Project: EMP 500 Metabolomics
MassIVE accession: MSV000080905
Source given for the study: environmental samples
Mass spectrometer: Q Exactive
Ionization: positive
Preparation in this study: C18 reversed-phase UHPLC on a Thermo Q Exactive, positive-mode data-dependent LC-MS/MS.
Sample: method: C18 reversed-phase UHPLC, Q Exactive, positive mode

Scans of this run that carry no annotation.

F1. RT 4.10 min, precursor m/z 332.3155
WEAK [below 4%] at m/z 80.948; 149.060; 285.298; 313.330; 314.306.
MEDIUM [4-15%] at m/z 56.050; 57.070; 58.066; 71.086; 74.060; 88.076; 106.086; 118.086; 122.081; 240.269.
STRONG [15-50%] at m/z 91.054; 284.294.
VERY STRONG [above 50% of base peak] at m/z 332.313.

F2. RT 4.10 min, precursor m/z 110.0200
WEAK [below 4%] at m/z 72.937; 86.007; 90.948; 97.010.
MEDIUM [4-15%] at m/z 77.999; 88.004; 96.009.
VERY STRONG [above 50% of base peak] at m/z 87.004.

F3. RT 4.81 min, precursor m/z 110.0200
WEAK [below 4%] at m/z 72.937; 86.006; 90.948.
MEDIUM [4-15%] at m/z 77.999; 88.004; 96.009; 97.009.
VERY STRONG [above 50% of base peak] at m/z 87.004.

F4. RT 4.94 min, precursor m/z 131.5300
WEAK [below 4%] at m/z 78.999; 86.097; 99.013; 100.014; 106.015; 111.020.
MEDIUM [4-15%] at m/z 77.999; 96.009; 98.007; 116.972; 117.960.
STRONG [15-50%] at m/z 89.002; 113.964; 115.964.
VERY STRONG [above 50% of base peak] at m/z 87.004; 88.004; 97.010.

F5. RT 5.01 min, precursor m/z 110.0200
WEAK [below 4%] at m/z 72.937; 86.006; 90.948.
MEDIUM [4-15%] at m/z 77.999; 88.004; 96.009; 97.010.
VERY STRONG [above 50% of base peak] at m/z 87.004.

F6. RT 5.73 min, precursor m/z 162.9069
WEAK [below 4%] at m/z 122.000; 122.083; 135.091; 145.075; 146.097; 162.907.
MEDIUM [4-15%] at m/z 98.000; 105.033; 121.076; 123.079.
STRONG [15-50%] at m/z 122.071.
VERY STRONG [above 50% of base peak] at m/z 121.016; 139.027.

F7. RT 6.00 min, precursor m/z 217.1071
WEAK [below 4%] at m/z 52.961; 77.102; 90.101.
MEDIUM [4-15%] at m/z 135.926; 175.098.
STRONG [15-50%] at m/z 153.937.
VERY STRONG [above 50% of base peak] at m/z 217.106.

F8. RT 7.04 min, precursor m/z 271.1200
VERY STRONG [above 50% of base peak] at m/z 230.140; 232.078.

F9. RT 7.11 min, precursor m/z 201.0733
MEDIUM [4-15%] at m/z 60.080; 65.084; 70.048; 99.055.
STRONG [15-50%] at m/z 128.144.
VERY STRONG [above 50% of base peak] at m/z 201.074.

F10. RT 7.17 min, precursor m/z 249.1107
WEAK [below 4%] at m/z 81.070; 83.114.
MEDIUM [4-15%] at m/z 80.948; 139.026; 166.098; 190.098; 207.124.
STRONG [15-50%] at m/z 124.087.
VERY STRONG [above 50% of base peak] at m/z 162.043.

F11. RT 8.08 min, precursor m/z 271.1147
WEAK [below 4%] at m/z 64.978; 90.977; 148.088; 230.140; 231.124; 245.077; 267.068.
MEDIUM [4-15%] at m/z 135.003; 162.998; 225.111.
VERY STRONG [above 50% of base peak] at m/z 271.115.

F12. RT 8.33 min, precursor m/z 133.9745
WEAK [below 4%] at m/z 102.011; 113.964; 118.960.
MEDIUM [4-15%] at m/z 74.938; 84.960; 92.948; 101.011; 115.964; 117.959; 120.965; 121.957.
STRONG [15-50%] at m/z 89.002; 91.001; 98.007; 100.006; 119.957.
VERY STRONG [above 50% of base peak] at m/z 90.001; 99.006.

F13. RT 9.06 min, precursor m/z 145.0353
WEAK [below 4%] at m/z 56.965; 62.929; 85.028; 85.963; 97.008; 116.972.
MEDIUM [4-15%] at m/z 99.044; 118.967; 120.981.
STRONG [15-50%] at m/z 102.970; 121.966.
VERY STRONG [above 50% of base peak] at m/z 84.960; 122.019.
